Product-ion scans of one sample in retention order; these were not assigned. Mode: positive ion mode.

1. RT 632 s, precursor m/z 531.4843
- 531.485 | 100%
- 529.547 | 4%
- 529.410 | 3%
- 529.372 | 3%
- 528.441 | 2%
- 503.530 | 2%
- 293.133 | 1%
- 226.951 | 8%
- 200.952 | 2%
- 189.009 | 2%
- 158.963 | 11%
- 135.003 | 2%
- 123.039 | 1%
- 90.977 | 6%

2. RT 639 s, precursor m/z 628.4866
- 626.566 | 55%
- 626.472 | 16%
- 625.567 | 100%
- 625.492 | 9%
- 625.302 | 7%
- 561.507 | 31%
- 560.502 | 77%
- 265.272 | 6%
- 226.950 | 33%
- 218.920 | 16%
- 216.919 | 8%
- 200.950 | 11%
- 181.081 | 6%
- 158.963 | 16%

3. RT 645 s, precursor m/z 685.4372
- 685.435 | 100%
- 683.427 | 5%
- 620.425 | 6%
- 619.535 | 2%
- 619.466 | 4%
- 406.323 | 3%
- 405.314 | 3%
- 226.952 | 17%
- 218.920 | 4%
- 217.920 | 3%
- 216.922 | 28%
- 200.951 | 3%
- 158.964 | 9%
- 90.977 | 3%

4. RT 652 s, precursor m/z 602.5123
- 602.511 | 37%
- 600.523 | 1%
- 599.538 | 2%
- 544.498 | 10%
- 543.495 | 44%
- 542.491 | 100%
- 513.485 | 2%
- 512.483 | 4%
- 327.228 | 2%
- 282.281 | 4%
- 265.271 | 3%
- 264.268 | 17%
- 158.965 | 2%
- 90.976 | 2%

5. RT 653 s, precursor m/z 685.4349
- 685.435 | 100%

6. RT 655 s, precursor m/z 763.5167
- 706.635 | 2%
- 430.913 | 2%
- 420.883 | 4%
- 362.925 | 3%
- 352.893 | 4%
- 294.934 | 2%
- 226.951 | 22%
- 216.923 | 10%
- 158.965 | 5%
- 102.074 | 6%
- 101.070 | 100%
- 98.069 | 3%
- 90.977 | 2%
- 59.063 | 2%

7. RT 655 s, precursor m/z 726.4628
- 688.445 | 2%
- 687.441 | 11%
- 686.439 | 49%
- 685.435 | 100%

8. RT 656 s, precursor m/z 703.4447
- 703.451 | 6%
- 701.595 | 7%
- 701.430 | 6%
- 700.586 | 7%
- 575.523 | 7%
- 574.513 | 11%
- 495.261 | 9%
- 362.924 | 16%
- 294.942 | 6%
- 227.953 | 4%
- 226.951 | 100%
- 216.921 | 4%
- 158.964 | 22%

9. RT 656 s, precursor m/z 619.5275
- 619.527 | 100%
- 617.505 | 1%
- 558.015 | 1%
- 540.004 | 6%
- 477.989 | 2%
- 475.991 | 1%
- 455.987 | 1%
- 393.973 | 2%
- 324.258 | 6%
- 323.256 | 35%
- 321.240 | 1%
- 319.265 | 1%
- 216.922 | 2%
- 90.975 | 1%

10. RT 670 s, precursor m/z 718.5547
- 716.641 | 2%
- 715.616 | 2%
- 715.472 | 2%
- 652.578 | 10%
- 651.571 | 45%
- 650.570 | 100%
- 649.560 | 3%
- 648.557 | 4%
- 587.534 | 2%
- 277.103 | 2%
- 226.951 | 10%
- 216.923 | 3%
- 158.964 | 8%
- 123.041 | 2%

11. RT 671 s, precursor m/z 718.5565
- 672.554 | 5%
- 652.575 | 14%
- 651.572 | 42%
- 650.571 | 100%
- 648.559 | 3%
- 378.911 | 3%
- 343.231 | 2%
- 243.946 | 3%
- 226.949 | 16%
- 216.916 | 3%
- 200.951 | 3%
- 158.962 | 4%
- 137.059 | 4%
- 90.976 | 3%

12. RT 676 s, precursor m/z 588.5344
- 588.535 | 100%
- 586.530 | 1%
- 586.477 | 1%
- 585.534 | 1%
- 585.461 | 1%
- 437.187 | 1%
- 264.267 | 3%
- 226.952 | 2%
- 216.923 | 2%
- 209.078 | 1%
- 158.963 | 2%
- 135.005 | 1%
- 90.977 | 2%
- 80.949 | 1%

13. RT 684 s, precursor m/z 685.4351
- 685.435 | 100%
- 683.631 | 2%
- 683.421 | 1%
- 615.547 | 3%
- 614.546 | 2%
- 559.511 | 1%
- 321.172 | 1%
- 226.950 | 4%
- 223.091 | 1%
- 218.918 | 2%
- 216.920 | 4%
- 181.082 | 2%
- 158.961 | 2%
- 90.976 | 3%

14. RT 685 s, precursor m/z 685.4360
- 685.435 | 100%
- 683.626 | 3%
- 683.522 | 1%
- 683.435 | 2%
- 682.593 | 1%
- 615.552 | 2%
- 614.540 | 2%
- 410.848 | 1%
- 227.950 | 1%
- 226.950 | 6%
- 218.921 | 3%
- 216.922 | 6%
- 158.963 | 3%
- 123.043 | 2%

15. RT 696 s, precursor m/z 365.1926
- 363.212 | 8%
- 307.150 | 6%
- 305.167 | 5%
- 295.112 | 7%
- 293.133 | 5%
- 237.107 | 9%
- 235.128 | 6%
- 226.951 | 27%
- 195.101 | 7%
- 162.997 | 5%
- 158.964 | 43%
- 123.042 | 8%
- 121.065 | 5%
- 90.976 | 100%

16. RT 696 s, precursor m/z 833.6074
- 833.605 | 100%
- 652.622 | 6%
- 430.917 | 14%
- 362.925 | 14%
- 294.939 | 7%
- 226.951 | 68%
- 218.919 | 9%
- 216.920 | 6%
- 207.104 | 5%
- 200.950 | 6%
- 158.963 | 4%

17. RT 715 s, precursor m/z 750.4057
- 750.401 | 1%
- 713.384 | 3%
- 712.381 | 17%
- 711.379 | 52%
- 710.382 | 51%
- 709.381 | 100%
- 709.236 | 1%
- 695.361 | 1%
- 693.344 | 2%
- 343.223 | 1%
- 226.951 | 7%
- 216.923 | 3%
- 158.964 | 2%
- 132.986 | 1%

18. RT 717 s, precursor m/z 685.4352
- 685.436 | 100%
- 683.635 | 2%
- 352.903 | 2%
- 238.113 | 1%
- 226.952 | 7%
- 218.919 | 2%
- 216.922 | 4%
- 147.001 | 1%
- 90.975 | 1%

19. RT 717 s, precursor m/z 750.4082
- 713.392 | 7%
- 712.375 | 19%
- 711.380 | 57%
- 710.379 | 56%
- 709.380 | 100%
- 420.882 | 5%
- 343.218 | 6%
- 342.868 | 5%
- 243.939 | 7%
- 231.055 | 6%
- 226.949 | 22%
- 218.920 | 10%
- 216.923 | 22%
- 158.961 | 13%

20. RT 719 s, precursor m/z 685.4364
- 685.435 | 100%
- 683.620 | 2%
- 664.625 | 3%
- 343.219 | 2%
- 282.280 | 2%
- 240.966 | 2%
- 226.951 | 9%
- 216.921 | 5%
- 211.097 | 2%
- 181.083 | 2%
- 158.962 | 4%
- 137.059 | 2%
- 132.985 | 2%
- 90.977 | 2%

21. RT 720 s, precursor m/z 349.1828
- 349.183 | 100%
- 347.174 | 9%
- 293.133 | 17%
- 283.150 | 4%
- 235.092 | 7%
- 158.969 | 4%
- 123.038 | 4%
- 90.977 | 5%

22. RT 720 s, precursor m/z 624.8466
- 623.029 | 18%
- 622.030 | 100%
- 558.015 | 3%
- 540.006 | 10%
- 477.988 | 4%
- 475.996 | 3%
- 455.987 | 2%
- 413.983 | 2%
- 311.295 | 1%
- 226.951 | 11%
- 216.924 | 6%
- 200.953 | 3%
- 158.963 | 4%
- 90.976 | 4%

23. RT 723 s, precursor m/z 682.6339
- 682.639 | 15%
- 666.623 | 11%
- 665.627 | 42%
- 664.625 | 75%
- 646.619 | 20%
- 318.302 | 13%
- 300.289 | 38%
- 283.283 | 21%
- 282.278 | 100%
- 265.257 | 13%
- 264.268 | 36%
- 226.951 | 22%
- 216.924 | 14%
- 158.965 | 13%

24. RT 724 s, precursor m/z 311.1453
- 309.320 | 69%
- 253.145 | 47%
- 251.125 | 64%
- 237.106 | 41%
- 184.890 | 38%
- 107.967 | 100%

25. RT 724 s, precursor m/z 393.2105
- 393.208 | 100%
- 391.256 | 7%
- 391.203 | 11%
- 335.193 | 5%
- 323.142 | 5%
- 237.109 | 4%
- 226.951 | 5%
- 123.040 | 5%
- 107.967 | 4%
- 90.976 | 6%

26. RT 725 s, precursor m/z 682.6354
- 682.634 | 18%
- 666.631 | 14%
- 665.627 | 48%
- 664.626 | 100%
- 647.617 | 19%
- 646.610 | 35%
- 300.288 | 46%
- 283.284 | 16%
- 282.278 | 89%
- 264.269 | 42%
- 252.267 | 13%
- 243.940 | 12%
- 226.951 | 19%
- 216.922 | 13%

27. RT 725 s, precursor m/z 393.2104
- 393.210 | 100%
- 391.247 | 6%
- 391.197 | 11%
- 335.184 | 4%
- 158.965 | 6%
- 107.965 | 5%

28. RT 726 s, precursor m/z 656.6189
- 639.606 | 39%
- 638.611 | 82%
- 621.601 | 8%
- 620.599 | 16%
- 310.312 | 10%
- 301.294 | 10%
- 300.290 | 37%
- 283.283 | 15%
- 282.279 | 100%
- 265.255 | 19%
- 264.268 | 44%
- 252.268 | 9%
- 226.951 | 16%
- 158.964 | 18%

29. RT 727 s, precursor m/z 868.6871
- 868.686 | 100%
- 866.668 | 1%
- 692.663 | 1%
- 634.455 | 1%
- 472.907 | 1%
- 462.877 | 1%
- 430.910 | 1%
- 378.913 | 1%
- 362.925 | 2%
- 336.924 | 1%
- 226.950 | 5%
- 200.951 | 1%
- 158.964 | 1%
- 90.977 | 1%

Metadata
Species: Mus musculus
MS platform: maXis
Health: unhealthy (Salmonella infected)
Treatment: Salmonella infection
Extract: 50% methanol
Material: feces
Time: day 15
Method: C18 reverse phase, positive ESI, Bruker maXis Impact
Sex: female
Title: SEED - Mouse Fecal Samples
